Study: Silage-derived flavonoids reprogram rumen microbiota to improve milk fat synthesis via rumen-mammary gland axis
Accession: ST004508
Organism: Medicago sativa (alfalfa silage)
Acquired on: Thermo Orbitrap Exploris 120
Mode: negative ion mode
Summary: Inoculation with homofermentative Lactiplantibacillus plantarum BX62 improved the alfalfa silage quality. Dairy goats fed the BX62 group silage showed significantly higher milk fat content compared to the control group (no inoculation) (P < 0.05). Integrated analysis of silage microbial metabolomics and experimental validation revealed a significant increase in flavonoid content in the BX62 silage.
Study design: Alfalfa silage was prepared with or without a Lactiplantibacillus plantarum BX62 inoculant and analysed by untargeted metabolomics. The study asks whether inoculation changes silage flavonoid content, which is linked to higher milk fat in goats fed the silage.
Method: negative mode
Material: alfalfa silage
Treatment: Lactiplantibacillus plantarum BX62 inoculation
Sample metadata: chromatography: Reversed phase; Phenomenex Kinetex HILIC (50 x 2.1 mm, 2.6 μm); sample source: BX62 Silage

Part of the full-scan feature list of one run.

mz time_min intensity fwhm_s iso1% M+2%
114.056 1.11 6.8e6 51 - -
307.102 1.12 2.9e6 10 - -
291.061 1.15 1.8e6 24 18 28
89.020 1.15 1.2e6 7 - -
388.171 1.15 1.0e6 12 - -
145.050 1.18 1.2e6 26 - -
89.021 1.18 1.1e6 5 - -
265.032 1.20 1.7e6 13 12 -
237.996 1.20 1.3e6 15 10 -
252.087 1.20 4.6e6 12 - -
211.060 1.24 2.4e6 20 - -
131.071 1.32 2.3e6 26 - -
201.037 1.35 2.1e6 63 - -
161.081 1.36 1.5e6 35 - -
183.029 1.38 1.5e6 34 10 -
174.001 1.43 1.3e6 67 - -
141.016 1.57 4.1e6 28 - -
129.055 1.58 4.7e6 30 7 -
141.016 1.63 4.5e6 3 - -
171.027 1.63 1.6e6 72 7 -
151.039 1.63 1.4e6 21 - -
369.081 1.65 2.5e6 31 18 -
417.102 1.80 3.5e6 29 - -
141.016 1.87 4.4e6 6 - -
141.016 1.95 4.6e6 4 - -
141.016 2.02 4.5e6 4 - -
87.045 2.08 5.5e6 12 5 -
141.016 2.10 4.8e6 5 - -
146.965 2.10 1.3e6 61 - -
235.973 2.18 1.0e6 66 - -
141.016 2.21 4.6e6 4 - -
302.103 2.24 1.8e6 12 13 -
150.055 2.24 1.3e6 23 - -
123.045 2.28 1.8e6 8 8 -
121.029 2.29 1.1e6 9 - -
302.150 2.32 1.3e6 8 16 -
138.055 2.33 3.1e6 7 9 -
96.960 2.35 4.6e6 34 - -
695.255 2.35 3.5e6 3 37 11
355.066 2.35 2.1e6 10 17 -
362.144 2.35 1.6e6 6 17 -
298.140 2.35 1.5e6 6 - -
245.092 2.35 1.4e6 7 - -
175.097 2.35 1.2e6 15 - -
258.037 2.35 1.8e6 7 11 -
324.192 2.36 1.0e6 13 17 -
227.053 2.37 1.7e6 5 - -
178.087 2.37 1.0e6 7 - -
137.060 2.38 3.6e6 6 8 -
406.164 2.38 3.6e6 7 16 -
351.118 2.39 4.7e6 9 17 -
391.149 2.39 4.1e6 4 25 -
387.092 2.39 1.5e6 5 - -
241.086 2.39 1.4e6 5 19 -
407.145 2.39 1.1e6 4 - -
217.107 2.39 1.0e6 10 - -
303.180 2.40 2.0e6 9 - -
324.071 2.40 1.1e6 4 - -
369.081 2.40 8.0e6 8 17 -
385.113 2.40 1.0e6 5 - -
272.113 2.41 9.9e5 7 - -
439.159 2.42 6.0e6 5 21 -
475.136 2.42 1.9e6 5 24 27
266.066 2.42 1.8e6 5 14 15
502.155 2.42 1.3e6 5 25 -
243.170 2.42 1.2e6 7 - -
496.135 2.42 1.0e6 7 - -
456.125 2.42 1.1e6 5 - -
252.087 2.43 5.3e6 17 - -
393.129 2.43 2.2e6 9 19 -
453.150 2.43 1.4e6 5 21 -
429.105 2.43 1.2e6 4 17 -
695.254 2.44 2.8e6 3 39 13
319.117 2.44 6.4e6 4 19 -
271.097 2.44 3.2e6 4 16 -
359.100 2.44 2.2e6 6 15 -
293.099 2.45 1.0e6 4 - -
171.092 2.46 1.8e6 13 - -
538.118 2.46 1.7e6 3 27 -
305.077 2.46 1.1e6 11 - -
305.159 2.46 1.0e6 14 - -
351.129 2.46 1.7e6 5 - -
515.118 2.46 1.2e6 4 31 -
93.034 2.47 6.4e6 6 7 -
178.050 2.47 1.3e6 4 - -
349.128 2.47 1.0e6 4 - -
491.139 2.48 7.9e6 4 20 5
223.135 2.48 3.5e6 5 10 -
277.082 2.48 3.0e6 21 16 -
301.139 2.48 2.0e6 7 16 -
121.029 2.48 1.7e6 11 - -
711.249 2.48 2.1e6 4 38 13
293.123 2.48 1.6e6 5 - -
359.076 2.49 1.8e6 4 26 -
197.081 2.50 3.7e6 8 12 -
215.011 2.50 3.1e6 4 11 36
319.129 2.50 2.8e6 7 21 -
107.050 2.50 2.1e6 5 - -
177.019 2.50 1.8e6 4 - -
301.128 2.50 1.4e6 16 - -
283.045 2.50 1.2e6 9 - -
399.092 2.50 1.1e6 13 - -
151.039 2.50 5.1e6 5 8 -
311.112 2.50 1.7e6 4 - -
388.087 2.50 1.5e6 4 - -
307.056 2.50 1.1e6 9 - -
421.160 2.50 1.0e6 4 23 -
289.164 2.51 3.3e6 20 - -
361.068 2.51 2.3e6 4 - -
178.087 2.51 1.1e6 4 - -
295.003 2.52 1.3e6 11 - -
324.155 2.52 1.2e6 5 - -
407.133 2.52 7.3e6 4 20 -
87.008 2.52 4.1e6 25 - -
229.097 2.52 2.5e6 7 - -
211.028 2.52 1.9e6 12 - -
529.058 2.52 1.6e6 5 24 -
333.191 2.52 1.4e6 7 - -
513.113 2.52 1.3e6 5 - -
103.003 2.53 5.9e6 11 - -
431.118 2.53 2.9e6 4 16 -
429.232 2.53 2.5e6 3 18 -
535.095 2.53 1.3e6 6 - -
135.045 2.54 7.2e6 5 8 -
137.060 2.54 3.4e6 4 - -
121.029 2.54 3.3e6 7 9 -
217.026 2.54 2.5e6 4 - -
423.176 2.54 1.5e6 4 27 -
349.113 2.54 1.1e6 6 - -
385.089 2.54 1.0e6 4 29 -
313.128 2.54 3.6e6 5 16 -
363.107 2.54 3.2e6 3 16 -
307.102 2.54 2.6e6 13 13 -
519.149 2.54 1.2e6 5 36 -
360.128 2.55 2.5e6 4 - -
561.144 2.55 2.5e6 3 - -
300.108 2.55 2.3e6 4 - -
401.110 2.55 2.1e6 6 18 -
271.081 2.55 1.9e6 5 - -
176.039 2.55 1.7e6 4 - -
367.102 2.55 1.3e6 6 - -
607.128 2.56 2.2e6 4 30 -
547.192 2.56 2.2e6 4 33 -
538.118 2.56 1.6e6 3 - -
719.311 2.56 1.5e6 4 39 -
295.045 2.56 1.2e6 10 - -
533.186 2.56 1.0e6 9 - -
791.295 2.56 3.5e6 5 42 12
625.213 2.56 2.4e6 4 38 -
279.098 2.56 2.1e6 6 - -
333.108 2.57 7.4e6 4 17 -
797.332 2.57 3.4e6 4 37 10
600.250 2.57 2.1e6 4 32 -
774.316 2.57 2.1e6 5 40 -
278.066 2.57 1.9e6 5 - -
349.102 2.57 1.9e6 4 16 -
627.285 2.57 1.7e6 4 29 -
158.082 2.57 1.5e6 14 - -
347.123 2.57 9.9e5 5 - -
236.092 2.57 9.8e5 4 - -
365.133 2.58 7.6e6 4 17 -
573.230 2.58 6.0e6 4 31 35
537.253 2.58 4.2e6 4 24 -
341.086 2.58 3.6e6 10 15 -
451.181 2.58 3.5e6 4 18 -
669.331 2.58 3.0e6 4 40 -
271.108 2.58 2.1e6 4 - -
515.118 2.58 2.1e6 4 25 -
602.197 2.58 2.1e6 3 - -
439.159 2.58 1.9e6 4 23 -
315.074 2.58 1.5e6 6 - -
379.069 2.58 1.5e6 4 - -
779.379 2.58 1.3e6 4 38 -
607.260 2.58 1.2e6 4 - -
473.259 2.58 3.8e6 3 21 -
531.207 2.58 3.3e6 4 26 -
788.332 2.58 1.8e6 4 45 -
246.097 2.58 1.4e6 12 - -
261.123 2.58 1.1e6 4 - -
616.213 2.58 1.1e6 3 - -
510.150 2.59 2.0e6 4 27 -
136.040 2.59 1.9e6 4 - -
514.181 2.59 1.1e6 4 - -
473.129 2.60 2.0e6 4 25 -
361.103 2.60 1.5e6 9 - -
197.129 2.60 1.4e6 11 - -
304.175 2.60 1.0e6 6 - -
287.149 2.61 5.3e6 16 17 -
277.155 2.61 4.8e6 4 17 -
251.055 2.61 3.5e6 6 16 -
492.197 2.61 3.5e6 4 26 -
478.181 2.61 2.5e6 7 21 -
247.154 2.61 1.4e6 4 - -
483.244 2.61 1.2e6 4 - -
297.133 2.62 4.3e6 4 18 -
267.086 2.62 1.6e6 4 - -
313.139 2.62 1.4e6 6 - -
195.065 2.62 5.4e6 4 10 -
695.254 2.62 5.3e6 7 34 -
85.065 2.62 2.4e6 8 - -
